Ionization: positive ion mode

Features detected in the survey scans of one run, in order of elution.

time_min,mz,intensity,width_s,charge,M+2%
16.24,496.453,2.9e1,8,-,-
16.25,664.608,5.5e1,12,-,-
16.25,692.633,4.6e1,5,-,-
16.25,628.532,3.3e1,5,-,-
16.25,551.500,3.1e1,7,-,-
16.25,226.949,3.0e1,9,-,-
16.25,484.459,2.1e1,5,-,-
16.26,630.140,8.6e1,3,-,-
16.26,632.565,7.8e1,3,-,-
16.26,706.643,3.9e1,7,-,-
16.26,629.524,2.9e1,4,-,-
16.26,494.433,1.9e1,6,-,-
16.27,580.530,8.7e1,6,-,-
16.27,144.983,7.0e1,21,-,-
16.27,678.628,4.7e1,8,-,-
16.27,548.480,4.4e1,3,-,-
16.27,520.445,4.1e1,6,-,-
16.27,600.500,3.8e1,4,-,-
16.27,659.566,3.5e1,4,-,-
16.27,734.683,2.3e1,5,-,-
16.28,602.507,5.7e1,8,-,-
16.28,676.613,5.6e1,13,-,-
16.28,605.536,4.6e1,4,-,-
16.28,589.502,3.6e1,4,-,-
16.28,103.959,2.5e1,4,-,-
16.28,726.627,2.2e1,6,-,-
16.28,527.492,1.8e1,4,-,-
16.28,443.295,1.8e1,6,-,-
16.28,223.980,1.6e1,10,-,-
16.28,136.027,1.4e1,9,-,-
16.29,622.570,8.3e1,6,-,-
16.29,582.553,7.3e1,6,-,-
16.29,638.603,5.5e1,10,-,-
16.29,146.979,3.2e1,4,-,-
16.29,226.945,3.1e1,7,-,-
16.29,487.339,2.1e1,4,-,-
16.29,442.259,1.7e1,3,-,-
16.30,538.490,6.2e1,7,-,-
16.30,698.607,2.4e1,7,-,-
16.30,492.436,1.4e1,5,-,-
16.30,141.988,1.3e1,6,-,-
16.30,510.455,4.3e1,4,-,-
16.30,614.506,4.2e1,8,-,-
16.30,441.282,4.2e1,14,-,-
16.30,553.508,3.6e1,18,-,-
16.30,319.279,3.5e1,4,-,-
16.30,337.316,3.2e1,3,-,-
16.30,494.442,2.5e1,5,-,-
16.30,714.632,2.3e1,4,-,-
16.30,484.447,2.3e1,5,-,-
16.30,746.686,2.0e1,5,-,-
16.31,580.538,8.5e1,9,-,-
16.31,602.520,5.5e1,10,-,-
16.31,581.532,4.7e1,4,-,-
16.31,702.627,4.6e1,4,-,-
16.31,672.578,4.1e1,3,-,-
16.31,584.555,3.5e1,3,-,-
16.31,525.472,3.4e1,11,-,-
16.31,698.594,2.6e1,4,-,-
16.31,186.143,1.5e1,4,-,-
16.32,634.570,7.7e1,4,-,-
16.32,600.491,4.6e1,4,-,-
16.32,560.471,3.9e1,7,-,-
16.32,700.600,3.2e1,3,-,-
16.32,627.540,2.7e1,7,-,-
16.32,559.440,2.1e1,5,-,-
16.32,729.617,1.8e1,7,-,-
16.33,568.534,7.5e1,13,-,-
16.33,565.507,4.4e1,7,-,-
16.33,690.626,4.2e1,6,-,-
16.33,601.501,3.4e1,4,-,-
16.33,537.474,3.4e1,6,-,-
16.34,524.476,5.9e1,16,-,-
16.34,593.526,5.9e1,5,-,-
16.34,664.616,5.6e1,10,-,-
16.34,647.579,4.9e1,5,-,-
16.34,526.490,4.8e1,11,-,-
16.34,700.614,2.9e1,6,-,-
16.34,511.462,1.9e1,6,-,-
16.35,678.607,5.3e1,6,-,-
16.35,674.597,5.1e1,15,-,-
16.35,628.526,3.6e1,4,-,-
16.35,608.563,8.4e1,16,-,-
16.35,632.566,6.5e1,3,-,-
16.35,540.508,5.2e1,14,-,-
16.35,644.557,5.0e1,3,-,-
16.35,548.469,4.6e1,9,-,-
16.35,631.545,3.7e1,7,-,-
16.35,937.497,3.3e1,15,-,-
16.35,638.168,2.1e1,3,-,-
16.36,648.591,7.6e1,30,-,-
16.36,603.512,3.9e1,7,-,-
16.36,229.135,3.3e1,12,-,-
16.36,621.390,3.0e1,5,-,-
16.36,625.582,2.9e1,9,-,-
16.36,744.626,2.6e1,4,-,-
16.36,657.561,2.4e1,5,-,-
16.36,243.878,2.1e1,10,-,-
16.36,721.642,2.0e1,7,-,-
16.37,646.578,6.6e1,18,-,-
16.37,538.494,6.4e1,5,-,-
16.37,609.554,4.4e1,4,-,-
16.37,546.466,3.3e1,5,-,-
16.37,686.583,3.3e1,4,-,-
16.38,552.509,7.6e1,14,1,-
16.38,622.580,7.3e1,7,-,-
16.38,596.565,6.9e1,11,-,-
16.38,510.467,4.8e1,5,-,-
16.38,539.495,3.8e1,10,-,-
16.38,629.511,2.9e1,5,-,-
16.38,338.324,2.7e1,5,-,-
16.38,520.437,2.7e1,3,-,-
16.38,184.984,2.7e1,9,-,-
16.38,726.635,2.5e1,6,-,-
16.38,710.615,2.2e1,4,-,-
16.38,259.138,1.6e1,4,-,-
16.38,493.420,1.6e1,7,-,-
16.38,149.025,1.4e1,7,-,-
16.39,588.497,5.4e1,6,-,-
16.39,591.506,4.1e1,4,-,-
16.39,694.655,4.0e1,4,-,-
16.39,143.962,2.8e1,3,-,-
16.39,675.591,2.8e1,6,-,-
16.39,100.510,2.7e1,4,-,-
16.39,103.964,2.4e1,6,-,-
16.39,558.466,2.3e1,6,-,-
16.40,611.146,7.7e1,5,-,-
16.40,536.475,6.2e1,6,-,-
16.40,554.529,5.7e1,3,-,-
16.40,579.515,5.2e1,12,-,-
16.40,661.579,3.7e1,6,-,-
16.40,586.497,3.5e1,9,-,-
16.40,657.551,2.9e1,10,-,-
16.40,547.450,2.0e1,6,-,-
16.41,634.577,7.6e1,6,-,-
16.41,611.557,3.6e1,5,-,-
16.41,508.449,3.4e1,15,-,-
16.41,535.457,2.7e1,7,-,-
16.41,139.989,2.3e1,14,-,-
16.41,406.308,1.8e1,7,-,-
16.41,486.460,1.6e1,4,-,-
16.41,632.551,7.4e1,5,-,-
16.41,549.476,3.8e1,4,-,-
16.41,663.599,3.7e1,6,-,-
16.41,140.993,1.7e1,3,-,-
16.41,145.961,1.5e1,5,-,-
16.42,273.158,4.6e1,9,-,-
16.42,336.308,4.1e1,3,-,-
16.42,659.573,3.4e1,4,-,-
16.42,520.448,2.5e1,4,-,-
16.42,528.502,2.4e1,7,-,-
16.43,512.483,4.2e1,6,-,-
16.43,506.438,2.1e1,5,-,-
16.44,554.521,5.7e1,8,1,-
16.44,647.568,4.4e1,4,-,-
16.44,719.642,2.3e1,4,-,-
16.44,427.269,2.0e1,4,-,-
16.44,571.434,1.7e1,5,-,-
16.45,642.543,4.1e1,6,-,-
16.45,692.617,4.0e1,6,-,-
16.45,569.536,3.9e1,4,-,-
16.45,668.559,3.0e1,4,-,-
16.45,217.097,1.5e1,4,-,-
16.46,672.587,3.8e1,6,-,-
16.46,265.953,3.7e1,18,-,-
16.46,703.586,3.1e1,6,-,-
16.46,612.593,2.6e1,5,-,-
16.46,721.537,2.5e1,7,-,-
16.46,611.586,2.4e1,8,-,-
16.46,514.481,2.3e1,6,-,-
16.46,749.454,1.7e1,5,-,-
16.46,564.507,7.2e1,16,-,-
16.46,632.560,7.2e1,11,-,-
16.46,616.530,6.4e1,15,-,-
16.46,570.539,3.0e1,8,-,-
16.46,468.411,1.4e1,2,-,-
16.47,582.543,6.6e1,11,-,-
16.47,619.541,4.7e1,5,-,-
16.47,536.481,4.7e1,4,-,-
16.47,631.540,4.5e1,6,-,-
16.47,656.558,3.7e1,8,-,-
16.47,587.482,3.7e1,5,-,-
16.47,182.189,3.2e1,5,-,-
16.47,584.560,2.8e1,4,-,-
16.47,511.470,2.5e1,3,-,-
16.47,517.413,1.5e1,4,-,-
16.48,553.511,4.7e1,3,-,-
16.48,574.487,4.2e1,11,-,-
16.48,682.574,3.0e1,5,-,-
16.48,726.609,1.9e1,4,-,-
16.49,623.573,5.3e1,9,-,-
16.49,603.502,4.1e1,3,-,-
16.49,567.527,3.8e1,4,-,-
16.49,702.622,3.6e1,4,-,-
16.49,563.486,3.1e1,8,-,-
16.50,605.527,5.4e1,13,-,-
16.50,565.507,4.6e1,7,-,-
16.50,548.474,4.6e1,7,-,-
16.50,681.561,1.6e1,7,-,-
16.50,171.142,1.5e1,3,-,-
